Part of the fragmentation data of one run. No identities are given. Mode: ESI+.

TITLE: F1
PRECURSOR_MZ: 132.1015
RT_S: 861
86.098 : 45.58
90.977 : 7.59
111.021 : 10.13
121.967 : 15.82
132.103 : 100.00

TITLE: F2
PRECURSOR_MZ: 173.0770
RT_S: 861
130.058 : 11.58
148.975 : 7.32
173.076 : 100.00

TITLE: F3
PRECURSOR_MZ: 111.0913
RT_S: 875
97.010 : 20.56
107.013 : 9.75
111.093 : 100.00

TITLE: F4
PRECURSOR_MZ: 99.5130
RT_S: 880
79.002 : 18.02
88.006 : 32.52
89.001 : 17.80
97.009 : 100.00
98.008 : 60.21

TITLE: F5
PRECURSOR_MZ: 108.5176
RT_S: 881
77.995 : 13.38
87.007 : 33.84
88.006 : 30.86
89.011 : 12.27
96.011 : 24.90
97.008 : 31.23
98.013 : 100.00
98.939 : 10.41
99.017 : 8.92
100.013 : 9.67
105.014 : 10.78
106.016 : 55.37
107.015 : 13.76

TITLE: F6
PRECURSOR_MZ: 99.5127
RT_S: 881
79.000 : 8.81
88.005 : 30.27
89.004 : 6.70
96.009 : 3.93
97.010 : 100.00
98.008 : 13.68

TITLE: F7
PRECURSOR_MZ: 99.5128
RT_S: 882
79.001 : 3.72
87.005 : 17.92
88.006 : 48.93
89.003 : 6.09
92.948 : 4.34
96.011 : 14.04
97.010 : 100.00
98.007 : 24.69

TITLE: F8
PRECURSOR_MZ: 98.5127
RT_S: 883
78.000 : 12.72
78.999 : 9.67
86.009 : 11.92
87.005 : 96.53
88.005 : 19.60
88.023 : 5.30
89.009 : 5.56
89.965 : 4.37
90.012 : 5.30
95.014 : 11.79
96.010 : 100.00
97.010 : 74.41

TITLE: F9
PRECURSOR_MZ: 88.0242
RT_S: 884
78.000 : 51.73
82.998 : 15.42
84.948 : 13.93
85.007 : 10.44
86.010 : 100.00

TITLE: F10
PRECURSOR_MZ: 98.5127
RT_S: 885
78.002 : 6.12
87.005 : 85.30
88.005 : 5.63
90.949 : 6.46
95.012 : 11.36
96.010 : 100.00
97.010 : 15.56

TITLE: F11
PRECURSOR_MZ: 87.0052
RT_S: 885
84.014 : 36.46
87.006 : 100.00

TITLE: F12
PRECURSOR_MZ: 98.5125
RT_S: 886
78.002 : 4.61
86.006 : 6.52
87.005 : 96.39
88.005 : 3.40
90.948 : 9.30
95.012 : 7.23
96.010 : 100.00
97.010 : 8.56

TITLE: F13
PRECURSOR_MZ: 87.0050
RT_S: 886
77.001 : 67.29
78.001 : 17.71
82.002 : 29.20
84.014 : 27.43
87.006 : 100.00

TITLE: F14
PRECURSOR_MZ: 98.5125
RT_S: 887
78.000 : 8.17
86.007 : 8.64
87.005 : 100.00
90.948 : 6.51
96.010 : 93.46
97.010 : 6.84

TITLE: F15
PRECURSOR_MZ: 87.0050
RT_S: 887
77.001 : 15.48
78.001 : 35.12
82.001 : 13.69
87.005 : 100.00

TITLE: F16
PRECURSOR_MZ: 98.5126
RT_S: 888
78.000 : 12.46
82.999 : 3.19
86.008 : 8.51
87.006 : 100.00
90.949 : 6.34
95.012 : 5.94
96.010 : 87.01
97.009 : 4.13

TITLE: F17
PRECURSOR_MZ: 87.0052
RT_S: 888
77.002 : 33.13
84.018 : 29.07
85.000 : 6.98
87.005 : 100.00

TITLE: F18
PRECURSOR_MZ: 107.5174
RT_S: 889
77.006 : 13.65
78.000 : 21.64
82.982 : 5.26
84.015 : 5.85
86.007 : 100.00
87.005 : 4.87
93.020 : 35.28
95.010 : 39.77
96.011 : 14.23
98.009 : 7.41
100.014 : 4.48
104.007 : 5.26
105.018 : 6.43

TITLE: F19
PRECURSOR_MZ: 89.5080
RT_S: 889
78.000 : 6.26
86.008 : 9.75
87.005 : 100.00

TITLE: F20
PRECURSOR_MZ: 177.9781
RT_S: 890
97.972 : 18.04
117.934 : 19.54
121.983 : 23.30
125.967 : 33.81
128.950 : 54.12
131.005 : 18.04
131.052 : 18.79
132.025 : 21.05
132.970 : 22.55
149.011 : 100.00
153.956 : 32.33
153.983 : 26.32
155.951 : 21.05
155.973 : 31.56
159.964 : 19.54
161.977 : 20.29
162.982 : 19.54
173.988 : 24.05

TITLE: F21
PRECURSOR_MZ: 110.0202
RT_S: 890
78.000 : 10.66
86.008 : 7.91
87.005 : 100.00
95.012 : 5.88
96.010 : 69.92
97.011 : 4.16
98.014 : 13.65
99.014 : 36.28
99.948 : 4.86
105.015 : 7.35
107.019 : 3.18
108.018 : 4.49
110.021 : 4.21

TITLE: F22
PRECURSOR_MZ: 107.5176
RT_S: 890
77.003 : 7.41
81.999 : 15.12
86.008 : 100.00
86.974 : 5.87
87.005 : 55.22
92.125 : 11.11
93.021 : 67.92
94.025 : 11.42
95.012 : 89.50
96.010 : 14.82
97.010 : 8.95
97.106 : 7.10
97.951 : 6.17
98.880 : 3.70
99.085 : 4.63
99.951 : 12.04
104.018 : 45.36
104.902 : 3.70

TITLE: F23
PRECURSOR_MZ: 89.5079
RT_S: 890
78.001 : 13.42
86.008 : 6.76
87.005 : 100.00

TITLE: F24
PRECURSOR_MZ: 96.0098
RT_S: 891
85.006 : 32.91
86.010 : 77.20
88.957 : 51.90
93.022 : 100.00
94.012 : 37.96

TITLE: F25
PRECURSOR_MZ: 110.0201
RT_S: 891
78.000 : 12.40
86.007 : 6.09
87.005 : 100.00
95.013 : 8.67
96.010 : 70.80
98.014 : 10.90
99.014 : 42.48
99.948 : 4.28
105.015 : 8.59
108.019 : 3.28
110.020 : 3.10

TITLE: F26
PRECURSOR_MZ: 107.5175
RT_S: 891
75.011 : 21.95
82.000 : 5.54
84.015 : 17.30
85.028 : 7.54
86.008 : 50.98
86.027 : 8.20
87.006 : 20.62
92.994 : 7.76
93.020 : 88.04
95.012 : 100.00
96.014 : 10.20
97.010 : 7.98
97.954 : 11.31
97.993 : 7.76
98.018 : 5.99
98.953 : 4.21
99.949 : 5.10
105.015 : 12.87

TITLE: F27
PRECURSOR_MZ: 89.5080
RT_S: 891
78.000 : 10.81
86.007 : 11.88
87.005 : 100.00

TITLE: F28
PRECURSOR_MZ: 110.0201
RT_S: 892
78.000 : 11.19
86.009 : 8.17
87.005 : 100.00
95.013 : 5.30
96.010 : 61.28
97.011 : 4.57
98.014 : 8.96
99.013 : 32.23
99.947 : 3.73
105.014 : 9.20
108.017 : 3.67

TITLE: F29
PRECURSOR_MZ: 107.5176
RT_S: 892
77.005 : 5.82
84.016 : 8.59
86.007 : 100.00
87.003 : 8.31
88.954 : 8.86
93.023 : 18.84
94.011 : 4.99
95.012 : 63.96
96.010 : 7.20
98.011 : 10.25
104.013 : 10.53

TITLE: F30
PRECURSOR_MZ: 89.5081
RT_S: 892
78.000 : 8.58
86.007 : 9.65
87.005 : 100.00

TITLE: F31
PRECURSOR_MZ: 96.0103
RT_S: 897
78.000 : 3.38
86.008 : 10.70
87.005 : 100.00
90.949 : 8.48
96.011 : 34.64

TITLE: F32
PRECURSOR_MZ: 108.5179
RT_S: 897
78.001 : 9.06
86.008 : 12.62
87.005 : 100.00
88.007 : 5.44
90.948 : 12.07
95.013 : 6.00
96.010 : 53.32
97.010 : 6.71
99.948 : 21.86

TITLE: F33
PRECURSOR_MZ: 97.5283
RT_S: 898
78.002 : 10.68
86.007 : 15.03
87.005 : 100.00
88.006 : 5.86
90.949 : 16.14
96.011 : 56.93

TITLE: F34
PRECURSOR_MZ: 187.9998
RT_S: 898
84.959 : 19.29
90.948 : 47.27
105.934 : 19.29
113.962 : 18.01
114.971 : 22.83
117.978 : 17.04
118.942 : 42.11
119.950 : 21.55
119.975 : 42.77
128.946 : 18.65
135.945 : 21.55
136.952 : 20.25
143.981 : 15.11
145.931 : 15.76
159.011 : 23.79
163.940 : 63.96
164.982 : 31.84
181.950 : 100.00

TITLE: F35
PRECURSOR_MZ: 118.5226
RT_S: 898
76.934 : 10.31
84.911 : 8.97
90.891 : 11.21
90.903 : 10.76
90.948 : 13.90
93.021 : 16.14
93.957 : 8.97
96.011 : 11.66
99.962 : 9.86
101.058 : 9.42
103.017 : 36.33
108.016 : 13.90
111.956 : 8.97
112.983 : 14.79
113.962 : 51.12
116.972 : 100.00
116.999 : 13.00

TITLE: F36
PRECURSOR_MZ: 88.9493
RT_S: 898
74.938 : 3.66
77.998 : 9.48
86.006 : 6.32
87.005 : 100.00

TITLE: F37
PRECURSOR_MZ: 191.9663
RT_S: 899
85.945 : 14.83
90.949 : 17.87
95.090 : 12.93
106.053 : 13.68
115.958 : 15.21
116.964 : 27.00
121.967 : 33.08
123.963 : 14.83
131.961 : 15.97
148.989 : 21.29
151.974 : 13.31
153.960 : 12.55
164.984 : 100.00
166.984 : 17.87
167.015 : 14.83
167.943 : 18.25
168.944 : 19.01
174.976 : 23.19

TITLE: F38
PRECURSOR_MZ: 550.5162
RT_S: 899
95.012 : 10.16
115.958 : 25.17
133.974 : 11.26
151.981 : 9.49
175.987 : 10.38
401.133 : 9.49
501.842 : 8.83
525.994 : 14.79
526.489 : 9.94
526.993 : 100.00
527.490 : 20.31
527.980 : 9.05
537.997 : 12.14
538.499 : 96.24
538.999 : 32.23
539.496 : 20.97
540.499 : 10.38
548.531 : 10.82

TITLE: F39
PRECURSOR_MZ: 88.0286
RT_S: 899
78.001 : 34.24
79.019 : 16.78
81.937 : 24.16
82.979 : 14.10
82.999 : 16.11
84.020 : 21.48
86.007 : 100.00
86.060 : 50.35

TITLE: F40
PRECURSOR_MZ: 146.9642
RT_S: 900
90.904 : 9.92
100.114 : 11.40
102.950 : 8.45
113.963 : 13.96
116.065 : 9.19
117.959 : 7.72
121.966 : 100.00
122.020 : 24.27
123.970 : 13.96
126.970 : 10.66
129.976 : 8.45
130.948 : 10.66
130.964 : 10.66
131.973 : 29.79
132.001 : 8.45
133.944 : 11.40
135.007 : 8.09
136.956 : 7.72

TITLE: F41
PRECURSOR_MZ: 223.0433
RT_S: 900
95.085 : 12.61
97.102 : 27.47
97.968 : 16.21
105.005 : 13.96
113.977 : 12.61
116.921 : 17.11
124.940 : 12.16
131.976 : 27.47
133.954 : 12.61
139.959 : 29.27
141.961 : 100.00
159.970 : 54.05
164.983 : 31.54
177.978 : 26.12
178.124 : 14.87
182.951 : 27.47
206.967 : 13.96
210.954 : 14.87

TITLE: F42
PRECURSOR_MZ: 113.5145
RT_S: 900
88.003 : 10.24
88.951 : 8.72
89.005 : 10.10
90.949 : 100.00
93.022 : 13.70
98.008 : 53.84
98.130 : 5.12
98.950 : 4.84
99.020 : 8.17
100.019 : 4.70
100.036 : 4.43
100.946 : 22.96
104.990 : 4.43
107.013 : 11.34
108.010 : 4.43
108.960 : 15.77
109.019 : 4.57
111.968 : 11.34

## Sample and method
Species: Mus musculus
MS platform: maXis
Sample: extract: ethanol-water (9:1); treatment: high-fat diet; time: 5 months; health: FVB, NASH driven HCC, no IgA; strain: FVB; genotype: Iga knockout; antibiotics: none; material: feces; method: reverse phase C18, ESI positive, maXis Impact HD
Dataset: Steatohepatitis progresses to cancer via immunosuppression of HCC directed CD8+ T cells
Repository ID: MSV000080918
